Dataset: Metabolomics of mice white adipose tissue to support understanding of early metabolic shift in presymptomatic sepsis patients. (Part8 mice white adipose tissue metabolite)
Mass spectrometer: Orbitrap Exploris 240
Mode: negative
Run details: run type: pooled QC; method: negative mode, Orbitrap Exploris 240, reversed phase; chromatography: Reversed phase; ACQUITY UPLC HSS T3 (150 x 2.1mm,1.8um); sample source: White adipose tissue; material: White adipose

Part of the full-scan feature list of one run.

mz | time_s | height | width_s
284.947 | 81 | 1.0e5 | 3
354.976 | 81 | 9.9e4 | 3
365.005 | 81 | 8.4e4 | 3
119.035 | 81 | 8.2e4 | 5
310.895 | 81 | 7.8e4 | 3
380.924 | 81 | 7.6e4 | 3
382.921 | 81 | 6.6e4 | 3
313.881 | 81 | 4.8e4 | 3
174.829 | 81 | 4.7e4 | 6
271.915 | 81 | 4.6e4 | 3
312.892 | 81 | 4.5e4 | 3
254.986 | 81 | 4.5e4 | 3
161.894 | 81 | 4.3e4 | 7
307.892 | 81 | 3.4e4 | 3
152.996 | 81 | 3.1e4 | 2
170.833 | 81 | 1.9e5 | 5
168.836 | 81 | 1.2e5 | 9
172.830 | 81 | 1.0e5 | 15
276.915 | 81 | 4.6e4 | 3
384.872 | 81 | 3.4e4 | 3
110.976 | 82 | 1.4e5 | 3
152.002 | 82 | 1.1e5 | 3
219.899 | 82 | 6.5e4 | 3
213.910 | 82 | 3.9e4 | 4
227.931 | 82 | 3.6e4 | 6
272.054 | 82 | 3.1e4 | 3
191.073 | 83 | 1.7e5 | 3
189.957 | 83 | 1.7e5 | 3
181.925 | 83 | 1.1e5 | 4
225.934 | 83 | 1.0e5 | 3
264.925 | 83 | 9.9e4 | 3
207.009 | 83 | 8.7e4 | 3
262.925 | 83 | 6.4e4 | 3
235.962 | 83 | 6.2e4 | 3
261.926 | 83 | 6.2e4 | 3
258.927 | 83 | 6.1e4 | 3
335.888 | 83 | 5.7e4 | 3
118.993 | 83 | 5.3e4 | 7
481.818 | 83 | 4.7e4 | 3
266.927 | 83 | 4.3e4 | 3
166.029 | 83 | 3.9e4 | 3
263.926 | 83 | 3.8e4 | 3
349.868 | 83 | 1.1e5 | 14
161.004 | 83 | 9.1e4 | 3
315.085 | 83 | 5.9e4 | 3
189.088 | 83 | 4.5e4 | 3
94.917 | 83 | 3.0e4 | 5
146.082 | 84 | 1.5e5 | 3
182.897 | 84 | 1.0e5 | 7
92.920 | 84 | 9.6e4 | 4
246.955 | 84 | 6.4e4 | 3
228.960 | 84 | 5.7e4 | 12
298.835 | 84 | 3.1e4 | 16
256.955 | 85 | 1.5e5 | 18
326.830 | 85 | 8.7e4 | 16
197.890 | 85 | 7.4e4 | 12
138.860 | 85 | 6.9e4 | 17
153.900 | 85 | 6.7e4 | 16
210.950 | 85 | 6.1e4 | 12
248.887 | 85 | 5.6e4 | 5
254.976 | 85 | 1.5e5 | 3
197.808 | 85 | 1.1e5 | 8
237.924 | 85 | 1.1e5 | 3
195.811 | 85 | 8.7e4 | 8
208.970 | 85 | 6.6e4 | 2
334.838 | 85 | 6.1e4 | 10
261.073 | 85 | 4.6e4 | 3
226.981 | 85 | 3.9e4 | 4
263.872 | 85 | 3.7e4 | 3
255.935 | 85 | 3.2e4 | 3
273.901 | 85 | 3.1e4 | 3
161.850 | 86 | 1.2e5 | 9
163.847 | 86 | 1.2e5 | 9
257.819 | 86 | 9.4e4 | 10
209.834 | 86 | 9.4e4 | 9
343.995 | 86 | 8.7e4 | 10
129.867 | 86 | 6.7e4 | 9
255.840 | 86 | 6.4e4 | 3
229.892 | 86 | 6.3e4 | 3
253.843 | 86 | 5.8e4 | 3
199.805 | 86 | 5.2e4 | 8
233.078 | 86 | 4.3e4 | 3
259.816 | 86 | 3.2e4 | 8
336.836 | 86 | 3.1e4 | 11
287.052 | 87 | 5.8e4 | 3
341.109 | 87 | 5.6e4 | 5
377.086 | 87 | 4.4e4 | 3
133.992 | 87 | 3.3e4 | 3
160.061 | 88 | 1.7e5 | 3
308.971 | 88 | 1.7e5 | 3
319.000 | 88 | 1.4e5 | 3
259.986 | 88 | 1.3e5 | 3
119.035 | 88 | 1.2e5 | 3
266.088 | 88 | 1.0e5 | 3
249.958 | 88 | 8.4e4 | 3
239.929 | 88 | 6.2e4 | 4
101.024 | 88 | 5.9e4 | 3
380.924 | 88 | 5.8e4 | 3
267.994 | 88 | 5.1e4 | 2
387.115 | 88 | 5.0e4 | 4
159.078 | 88 | 4.5e4 | 3
336.052 | 88 | 4.1e4 | 3
354.976 | 89 | 1.6e5 | 3
365.005 | 89 | 1.0e5 | 3
382.921 | 89 | 4.6e4 | 3
310.968 | 89 | 4.5e4 | 3
212.882 | 90 | 4.5e4 | 12
247.962 | 90 | 4.5e4 | 3
565.048 | 91 | 9.7e4 | 5
237.934 | 91 | 8.1e4 | 3
189.870 | 91 | 6.2e4 | 8
213.873 | 91 | 4.5e4 | 8
185.884 | 91 | 3.2e4 | 8
246.965 | 91 | 3.2e4 | 7
347.911 | 91 | 3.1e4 | 3
178.880 | 91 | 1.5e5 | 3
159.869 | 91 | 1.3e5 | 5
445.053 | 91 | 1.2e5 | 2
193.877 | 91 | 1.1e5 | 3
149.887 | 91 | 1.0e5 | 3
231.871 | 91 | 9.1e4 | 10
238.875 | 91 | 8.8e4 | 3
187.873 | 91 | 8.7e4 | 8
199.899 | 91 | 8.3e4 | 8
257.914 | 91 | 7.8e4 | 10
123.902 | 91 | 7.7e4 | 10
148.879 | 91 | 6.7e4 | 3
153.913 | 91 | 6.6e4 | 8
180.879 | 91 | 6.6e4 | 3
228.846 | 91 | 5.5e4 | 3
223.902 | 91 | 5.4e4 | 9
248.904 | 91 | 4.9e4 | 4
143.884 | 91 | 4.5e4 | 4
133.907 | 91 | 4.4e4 | 9
240.872 | 91 | 4.0e4 | 3
158.908 | 91 | 3.9e4 | 3
195.874 | 91 | 3.9e4 | 3
203.906 | 91 | 3.8e4 | 4
230.843 | 91 | 3.7e4 | 4
123.878 | 91 | 3.7e4 | 9
210.867 | 91 | 3.5e4 | 3
220.909 | 91 | 3.3e4 | 3
297.955 | 92 | 1.5e5 | 3
287.926 | 92 | 1.1e5 | 3
307.984 | 92 | 1.1e5 | 3
302.055 | 92 | 8.4e4 | 3
289.923 | 92 | 7.0e4 | 3
222.098 | 92 | 5.3e4 | 3
159.916 | 92 | 3.6e4 | 5
170.941 | 93 | 1.8e5 | 50
111.009 | 93 | 1.7e5 | 3
160.893 | 93 | 1.4e5 | 9
159.894 | 93 | 1.3e5 | 39
156.895 | 93 | 1.2e5 | 39
154.947 | 93 | 1.0e5 | 59
164.895 | 93 | 1.0e5 | 38
161.894 | 93 | 9.3e4 | 38
190.888 | 93 | 8.6e4 | 7
229.987 | 93 | 8.4e4 | 4
158.893 | 93 | 6.9e4 | 10
188.888 | 93 | 6.2e4 | 9
196.941 | 93 | 5.9e4 | 48
184.890 | 93 | 4.9e4 | 3
143.952 | 93 | 4.4e4 | 7
199.936 | 93 | 4.3e4 | 41
192.890 | 93 | 3.9e4 | 3
237.930 | 93 | 3.2e4 | 3
71.014 | 93 | 2.0e5 | 3
85.029 | 93 | 1.3e5 | 3
355.009 | 93 | 1.2e5 | 3
162.983 | 93 | 1.1e5 | 8
219.015 | 93 | 1.1e5 | 3
189.088 | 93 | 7.9e4 | 3
210.983 | 93 | 7.8e4 | 3
237.025 | 93 | 7.1e4 | 3
87.009 | 93 | 6.7e4 | 3
83.014 | 93 | 6.3e4 | 3
361.905 | 93 | 5.5e4 | 3
250.003 | 93 | 4.9e4 | 3
145.014 | 93 | 4.5e4 | 3
101.024 | 93 | 3.9e4 | 3
297.874 | 93 | 3.5e4 | 3
73.029 | 93 | 3.5e4 | 3
289.937 | 94 | 2.0e5 | 4
325.913 | 94 | 1.6e5 | 5
435.958 | 94 | 1.4e5 | 3
335.942 | 94 | 1.2e5 | 5
236.005 | 94 | 1.2e5 | 3
306.989 | 94 | 1.0e5 | 3
471.935 | 94 | 1.0e5 | 2
272.934 | 94 | 7.5e4 | 3
262.905 | 94 | 7.1e4 | 3
364.905 | 94 | 6.6e4 | 3
453.925 | 94 | 5.9e4 | 2
290.945 | 94 | 5.9e4 | 2
435.867 | 94 | 5.6e4 | 5
281.905 | 94 | 5.3e4 | 5
417.948 | 94 | 4.7e4 | 3
362.904 | 94 | 4.4e4 | 3
278.994 | 94 | 4.3e4 | 3
473.932 | 94 | 4.1e4 | 2
358.906 | 94 | 4.0e4 | 3
366.907 | 94 | 3.8e4 | 3
436.874 | 94 | 3.5e4 | 3
175.025 | 94 | 3.1e4 | 3
318.932 | 94 | 3.1e4 | 3
279.908 | 95 | 1.8e5 | 5
418.864 | 95 | 5.4e4 | 3
319.878 | 95 | 4.7e4 | 3
290.088 | 95 | 4.3e4 | 2
351.862 | 95 | 3.3e4 | 3
353.858 | 95 | 3.0e4 | 3
115.004 | 96 | 5.6e4 | 4
187.861 | 97 | 1.2e5 | 10
125.018 | 97 | 9.1e4 | 3
606.075 | 97 | 5.3e4 | 6
228.081 | 97 | 4.6e4 | 3
275.089 | 98 | 8.4e4 | 3
189.858 | 98 | 8.0e4 | 10
238.858 | 98 | 6.9e4 | 26
155.010 | 104 | 4.4e4 | 4
123.902 | 104 | 1.2e5 | 27
223.902 | 104 | 9.2e4 | 26
133.907 | 104 | 7.3e4 | 11
91.912 | 104 | 5.7e4 | 26
111.020 | 104 | 5.4e4 | 6
265.890 | 104 | 5.2e4 | 8
463.793 | 104 | 4.6e4 | 19
125.899 | 104 | 4.0e4 | 18
145.881 | 104 | 3.7e4 | 11
155.909 | 104 | 3.3e4 | 17
117.936 | 104 | 3.0e4 | 10
257.914 | 105 | 8.0e4 | 29
326.830 | 106 | 1.3e5 | 27
308.864 | 106 | 5.9e4 | 29
482.790 | 106 | 4.7e4 | 34
178.880 | 106 | 4.3e4 | 25
554.720 | 106 | 3.4e4 | 27
334.864 | 106 | 3.4e4 | 29
146.935 | 106 | 3.3e4 | 9
307.856 | 106 | 1.4e5 | 31
210.885 | 106 | 6.6e4 | 24
232.764 | 106 | 3.4e4 | 9
239.903 | 107 | 1.5e5 | 29
226.901 | 107 | 4.8e4 | 16
461.795 | 107 | 4.7e4 | 27
230.115 | 107 | 3.6e4 | 3
416.797 | 107 | 3.6e4 | 13
233.930 | 108 | 1.1e5 | 29
494.790 | 108 | 7.6e4 | 28
352.853 | 108 | 4.2e4 | 19
205.936 | 108 | 3.3e4 | 26
285.909 | 108 | 3.1e4 | 29
163.941 | 109 | 1.5e5 | 28
254.982 | 109 | 1.2e5 | 4
511.793 | 109 | 1.0e5 | 29
143.935 | 109 | 8.2e4 | 19
338.859 | 109 | 7.6e4 | 30
328.981 | 109 | 8.3e4 | 3
187.889 | 109 | 5.5e4 | 14
258.916 | 109 | 4.4e4 | 13
158.908 | 109 | 3.9e4 | 6
321.872 | 109 | 3.4e4 | 25
128.878 | 110 | 2.0e5 | 16
172.868 | 110 | 1.8e5 | 28
262.002 | 110 | 1.6e5 | 3
251.973 | 110 | 8.8e4 | 3
270.010 | 110 | 8.4e4 | 3
138.907 | 110 | 8.3e4 | 14
250.965 | 110 | 7.5e4 | 3
153.900 | 110 | 7.0e4 | 16
92.920 | 110 | 6.7e4 | 9
193.877 | 110 | 6.6e4 | 18
248.887 | 110 | 6.5e4 | 15
217.004 | 110 | 5.8e4 | 3
419.933 | 110 | 5.6e4 | 3
582.866 | 110 | 5.4e4 | 3
163.929 | 110 | 4.9e4 | 11
130.875 | 110 | 3.9e4 | 11
263.866 | 110 | 3.8e4 | 25
407.932 | 110 | 3.3e4 | 4
374.987 | 110 | 3.3e4 | 3
378.929 | 110 | 3.3e4 | 3
159.916 | 110 | 3.2e4 | 9
174.865 | 110 | 3.0e4 | 25
344.866 | 111 | 1.0e5 | 25
182.897 | 111 | 7.9e4 | 28
98.907 | 111 | 7.6e4 | 24
197.890 | 111 | 7.3e4 | 23
328.828 | 111 | 4.7e4 | 28
207.919 | 111 | 4.0e4 | 13
346.865 | 111 | 3.2e4 | 30
334.838 | 111 | 7.0e4 | 28
498.785 | 112 | 3.6e4 | 27
315.864 | 112 | 3.4e4 | 21
422.953 | 114 | 5.1e4 | 3
212.882 | 114 | 4.7e4 | 49
203.104 | 114 | 1.1e5 | 3
453.787 | 114 | 6.2e4 | 30
246.965 | 115 | 3.8e4 | 28
466.792 | 115 | 3.0e4 | 29
170.833 | 116 | 7.1e4 | 30
263.913 | 116 | 1.1e5 | 3
273.942 | 116 | 5.6e4 | 3
299.890 | 116 | 4.3e4 | 3
115.004 | 116 | 3.9e4 | 4
265.910 | 116 | 3.7e4 | 3
301.887 | 116 | 3.1e4 | 3
327.966 | 118 | 1.8e5 | 3
319.934 | 118 | 1.4e5 | 4
337.994 | 118 | 9.9e4 | 4
265.851 | 118 | 5.5e4 | 14
329.962 | 118 | 5.4e4 | 4
275.880 | 119 | 4.5e4 | 29
267.848 | 119 | 3.9e4 | 29
231.871 | 119 | 8.5e4 | 29
223.839 | 119 | 3.2e4 | 28
221.842 | 120 | 1.4e5 | 15
163.847 | 120 | 1.4e5 | 10
161.850 | 120 | 1.4e5 | 11
255.822 | 120 | 8.2e4 | 12
257.819 | 120 | 7.0e4 | 14
209.834 | 121 | 1.3e5 | 10
465.787 | 121 | 8.8e4 | 27
238.875 | 121 | 7.7e4 | 13
248.904 | 121 | 5.2e4 | 27
165.844 | 121 | 4.4e4 | 10
496.790 | 121 | 4.1e4 | 28
185.884 | 121 | 3.1e4 | 29
309.856 | 122 | 3.7e4 | 26
187.873 | 123 | 1.5e5 | 8
199.899 | 123 | 1.4e5 | 11
219.863 | 123 | 1.2e5 | 11
153.913 | 123 | 1.2e5 | 8
179.936 | 123 | 1.1e5 | 27
129.867 | 123 | 1.1e5 | 11
189.870 | 123 | 1.0e5 | 8
133.907 | 123 | 7.6e4 | 15
197.808 | 123 | 7.5e4 | 11
129.936 | 123 | 7.5e4 | 8
213.873 | 123 | 7.3e4 | 8
195.811 | 123 | 6.4e4 | 11
656.715 | 123 | 6.3e4 | 8
123.878 | 123 | 6.2e4 | 10
143.884 | 123 | 6.1e4 | 8
100.934 | 123 | 5.9e4 | 8
275.919 | 123 | 5.8e4 | 8
148.879 | 123 | 5.8e4 | 9
293.885 | 123 | 5.7e4 | 14
252.916 | 123 | 5.2e4 | 8
169.907 | 123 | 5.1e4 | 8
228.846 | 123 | 4.8e4 | 8
220.909 | 123 | 4.6e4 | 8
103.920 | 123 | 4.5e4 | 29
221.947 | 123 | 4.4e4 | 22
303.913 | 123 | 4.3e4 | 26
173.926 | 123 | 4.0e4 | 8
242.887 | 123 | 3.8e4 | 10
141.913 | 123 | 4.5e4 | 28
144.923 | 123 | 4.4e4 | 9
90.028 | 124 | 7.1e4 | 2
196.957 | 125 | 5.2e4 | 5
218.920 | 125 | 4.9e4 | 7
169.899 | 125 | 4.5e4 | 8
174.041 | 125 | 3.5e4 | 3
228.916 | 125 | 3.4e4 | 6
171.896 | 125 | 3.2e4 | 6
180.917 | 126 | 1.9e5 | 4
186.923 | 126 | 1.6e5 | 4
268.978 | 126 | 1.5e5 | 4
144.959 | 126 | 1.4e5 | 4
332.900 | 126 | 1.4e5 | 4
214.897 | 126 | 1.2e5 | 4
229.952 | 126 | 1.1e5 | 4
229.972 | 126 | 1.1e5 | 4
188.921 | 126 | 1.0e5 | 4
376.926 | 126 | 9.4e4 | 3
203.014 | 126 | 8.8e4 | 4
216.894 | 126 | 6.7e4 | 4
115.021 | 126 | 6.6e4 | 5
234.915 | 126 | 6.4e4 | 7
322.872 | 126 | 5.9e4 | 4
306.936 | 126 | 5.6e4 | 4
234.976 | 126 | 5.6e4 | 4
313.005 | 126 | 5.5e4 | 2
185.963 | 126 | 5.2e4 | 4
334.900 | 126 | 4.6e4 | 4
267.944 | 126 | 4.5e4 | 4
303.936 | 126 | 4.3e4 | 4
176.925 | 126 | 4.0e4 | 4
300.937 | 126 | 3.6e4 | 3
256.937 | 126 | 3.3e4 | 4
201.038 | 126 | 3.3e4 | 2
201.927 | 126 | 3.3e4 | 5
71.014 | 126 | 3.2e4 | 4
243.968 | 126 | 1.9e5 | 3
346.880 | 126 | 1.8e5 | 4
171.947 | 126 | 1.8e5 | 4
187.978 | 126 | 1.7e5 | 4
231.099 | 126 | 1.3e5 | 4
